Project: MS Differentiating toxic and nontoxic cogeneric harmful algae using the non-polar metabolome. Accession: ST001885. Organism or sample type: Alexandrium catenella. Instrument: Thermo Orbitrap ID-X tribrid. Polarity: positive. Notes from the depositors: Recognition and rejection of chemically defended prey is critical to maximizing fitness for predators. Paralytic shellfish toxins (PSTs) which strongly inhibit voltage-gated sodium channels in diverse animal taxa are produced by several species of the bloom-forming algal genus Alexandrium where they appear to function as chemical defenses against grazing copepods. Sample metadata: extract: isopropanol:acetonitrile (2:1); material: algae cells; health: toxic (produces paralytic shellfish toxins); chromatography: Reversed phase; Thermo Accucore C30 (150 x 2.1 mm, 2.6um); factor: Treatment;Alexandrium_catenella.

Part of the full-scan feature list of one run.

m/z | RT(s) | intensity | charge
892.593 | 221 | 5.0e5 | 1
662.476 | 221 | 4.2e5 | 1
1066.813 | 221 | 9.5e5 | 1
1232.736 | 221 | 8.0e5 | -
664.494 | 221 | 5.2e5 | 1
692.567 | 222 | 9.5e5 | 1
703.505 | 222 | 1.4e6 | 1
821.589 | 222 | 1.3e6 | -
1339.908 | 222 | 1.3e6 | 1
436.342 | 222 | 1.1e6 | 1
405.213 | 222 | 9.3e5 | 1
697.423 | 222 | 8.7e5 | 1
659.467 | 222 | 7.3e5 | 1
936.692 | 222 | 6.6e5 | 1
371.316 | 222 | 6.4e5 | -
416.373 | 222 | 5.9e5 | -
478.389 | 223 | 1.0e6 | -
1144.699 | 224 | 2.0e6 | 1
810.540 | 224 | 1.1e6 | 1
807.573 | 224 | 6.6e5 | 1
492.405 | 224 | 4.8e5 | -
766.547 | 225 | 1.1e6 | 1
771.502 | 225 | 6.3e5 | 1
392.288 | 225 | 4.4e5 | -
717.526 | 225 | 1.6e6 | 1
866.651 | 225 | 7.3e5 | 1
924.692 | 225 | 5.2e5 | 1
797.518 | 226 | 1.6e6 | 1
798.588 | 226 | 1.4e6 | 1
609.520 | 226 | 6.0e5 | 1
937.586 | 226 | 4.3e6 | 1
792.563 | 226 | 2.6e6 | 1
636.520 | 226 | 6.0e5 | 1
631.502 | 226 | 5.4e5 | 1
656.525 | 226 | 4.9e5 | 1
942.703 | 226 | 4.4e5 | 1
670.537 | 227 | 3.9e6 | 1
675.492 | 227 | 1.1e6 | -
858.645 | 227 | 9.4e5 | 1
842.650 | 227 | 9.2e5 | 1
633.449 | 227 | 7.6e5 | 1
712.572 | 227 | 6.5e5 | 1
960.662 | 227 | 4.5e5 | 1
606.531 | 227 | 4.3e5 | 1
628.494 | 227 | 4.2e6 | 1
611.536 | 227 | 9.1e5 | 1
956.637 | 227 | 7.3e5 | -
784.558 | 227 | 4.4e5 | 1
576.462 | 229 | 3.7e6 | 1
795.574 | 229 | 2.1e6 | 1
881.610 | 229 | 1.8e6 | 1
1070.683 | 229 | 1.3e6 | 1
809.588 | 229 | 3.9e6 | 1
766.620 | 229 | 6.4e5 | -
1715.200 | 229 | 6.0e5 | -
739.532 | 230 | 8.3e5 | -
808.098 | 230 | 7.9e5 | -
788.303 | 230 | 5.6e5 | -
173.448 | 230 | 2.5e6 | -
1624.188 | 230 | 1.7e6 | 1
798.593 | 230 | 7.0e5 | -
807.083 | 231 | 1.5e6 | -
794.203 | 231 | 1.5e6 | -
1850.884 | 231 | 8.8e5 | -
795.192 | 231 | 7.6e5 | -
200.277 | 231 | 5.5e5 | -
738.528 | 231 | 2.1e6 | -
173.449 | 231 | 1.9e6 | -
692.531 | 231 | 1.2e6 | 1
1611.190 | 231 | 1.0e6 | 2
549.488 | 231 | 6.8e5 | -
1223.387 | 231 | 6.4e5 | -
200.276 | 231 | 6.0e5 | -
813.194 | 231 | 6.0e5 | -
1622.182 | 232 | 3.4e6 | 1
1500.169 | 232 | 1.2e6 | 1
865.570 | 232 | 1.0e6 | -
922.676 | 232 | 1.0e6 | -
575.503 | 232 | 7.2e5 | -
652.478 | 232 | 7.3e5 | -
602.478 | 232 | 7.1e5 | -
1626.216 | 232 | 4.8e5 | -
396.420 | 233 | 3.1e6 | 1
1481.068 | 233 | 2.2e6 | 1
928.636 | 234 | 3.7e6 | 1
765.547 | 234 | 3.2e6 | 1
768.578 | 234 | 1.9e6 | 1
726.530 | 234 | 1.9e6 | 1
728.567 | 234 | 1.6e6 | 1
446.420 | 234 | 1.2e6 | -
939.512 | 234 | 7.5e5 | -
945.662 | 234 | 5.1e5 | 1
1484.067 | 234 | 1.1e6 | 1
782.593 | 234 | 6.6e5 | -
772.572 | 235 | 1.8e6 | -
890.573 | 235 | 7.5e5 | -
683.465 | 235 | 1.9e6 | 1
552.462 | 235 | 7.6e5 | -
745.502 | 235 | 7.3e5 | -
790.560 | 235 | 5.1e5 | -
726.588 | 236 | 1.9e6 | 1
573.488 | 236 | 1.1e6 | 1
814.582 | 236 | 8.9e5 | 2
767.484 | 236 | 7.3e5 | 1
768.562 | 236 | 4.9e5 | 1
706.541 | 236 | 2.1e6 | 1
816.635 | 237 | 1.5e6 | 1
712.572 | 237 | 1.8e6 | 1
698.568 | 237 | 1.6e6 | 1
675.492 | 237 | 1.4e6 | 1
862.604 | 237 | 7.1e5 | 1
1096.699 | 237 | 6.3e5 | 1
653.510 | 237 | 6.0e5 | -
670.537 | 237 | 4.9e5 | 1
645.518 | 237 | 4.4e5 | 1
806.569 | 238 | 3.8e6 | 1
952.666 | 238 | 2.6e6 | 1
839.528 | 238 | 2.3e6 | 1
987.601 | 238 | 1.4e6 | 1
861.510 | 238 | 4.9e5 | 1
923.680 | 238 | 4.7e5 | -
798.646 | 238 | 1.2e6 | 1
728.604 | 238 | 6.8e5 | 1
623.536 | 238 | 4.9e5 | 1
832.585 | 240 | 3.6e6 | 1
752.567 | 240 | 1.9e6 | 1
522.597 | 240 | 1.0e6 | 1
822.609 | 240 | 4.5e5 | 1
470.504 | 240 | 4.6e6 | 1
469.484 | 240 | 2.2e6 | 1
799.533 | 240 | 1.9e6 | 1
498.536 | 240 | 1.8e6 | 1
936.991 | 240 | 1.8e6 | 1
871.868 | 240 | 1.5e6 | 1
625.551 | 240 | 1.0e6 | 1
562.504 | 240 | 9.2e5 | 1
540.583 | 240 | 7.3e5 | 1
734.542 | 240 | 5.9e5 | 1
953.563 | 240 | 5.2e5 | 1
1296.307 | 240 | 5.0e5 | 1
951.006 | 240 | 4.9e5 | 1
447.429 | 241 | 2.8e6 | 1
941.527 | 241 | 1.5e6 | 1
654.509 | 241 | 1.2e6 | 1
882.615 | 241 | 7.8e5 | 1
1365.966 | 241 | 6.7e5 | 1
483.500 | 241 | 6.6e5 | 1
860.588 | 241 | 1.8e6 | 1
815.724 | 241 | 1.2e6 | 1
786.588 | 242 | 8.3e5 | -
1007.873 | 242 | 8.3e5 | 1
842.651 | 242 | 5.8e5 | -
823.604 | 242 | 4.3e6 | 1
628.494 | 242 | 2.9e6 | 1
578.478 | 242 | 2.8e6 | 1
754.583 | 242 | 1.4e6 | 1
744.562 | 242 | 1.3e6 | 1
583.433 | 242 | 1.2e6 | 1
633.449 | 242 | 8.3e5 | 1
809.589 | 243 | 3.6e6 | 1
749.518 | 243 | 5.5e5 | 1
656.525 | 243 | 4.2e5 | -
852.635 | 243 | 6.4e5 | 1
760.557 | 244 | 1.1e6 | 1
908.631 | 244 | 8.5e5 | 1
1194.818 | 245 | 1.3e6 | 1
944.719 | 245 | 7.6e5 | 1
1222.849 | 245 | 6.9e5 | 1
654.567 | 245 | 7.9e5 | 1
839.493 | 245 | 5.2e5 | 1
878.566 | 245 | 4.5e5 | 1
752.604 | 246 | 2.3e6 | 1
817.511 | 246 | 1.5e6 | 1
840.586 | 246 | 4.9e5 | 1
1128.807 | 246 | 4.3e5 | 1
570.488 | 246 | 1.3e6 | 1
448.451 | 246 | 5.3e5 | 1
786.573 | 246 | 4.5e5 | 1
937.569 | 246 | 4.2e5 | 1
588.499 | 247 | 3.1e6 | 1
610.481 | 247 | 7.2e5 | 1
708.512 | 247 | 7.0e5 | 1
655.526 | 247 | 5.4e5 | 1
676.491 | 247 | 5.3e5 | 1
921.608 | 247 | 4.3e5 | 1
451.462 | 247 | 8.7e5 | 1
694.496 | 247 | 6.3e5 | 1
904.581 | 247 | 5.7e5 | 1
538.567 | 247 | 5.0e5 | 1
731.536 | 248 | 7.8e5 | 1
624.567 | 248 | 6.8e5 | 1
1130.820 | 248 | 5.7e5 | 1
601.492 | 248 | 4.7e5 | 1
725.454 | 248 | 4.2e5 | 1
794.578 | 248 | 2.4e6 | -
579.510 | 248 | 8.4e5 | 1
680.525 | 248 | 6.1e5 | -
780.562 | 249 | 2.1e6 | 1
799.533 | 249 | 9.8e5 | -
1074.817 | 249 | 6.7e5 | 1
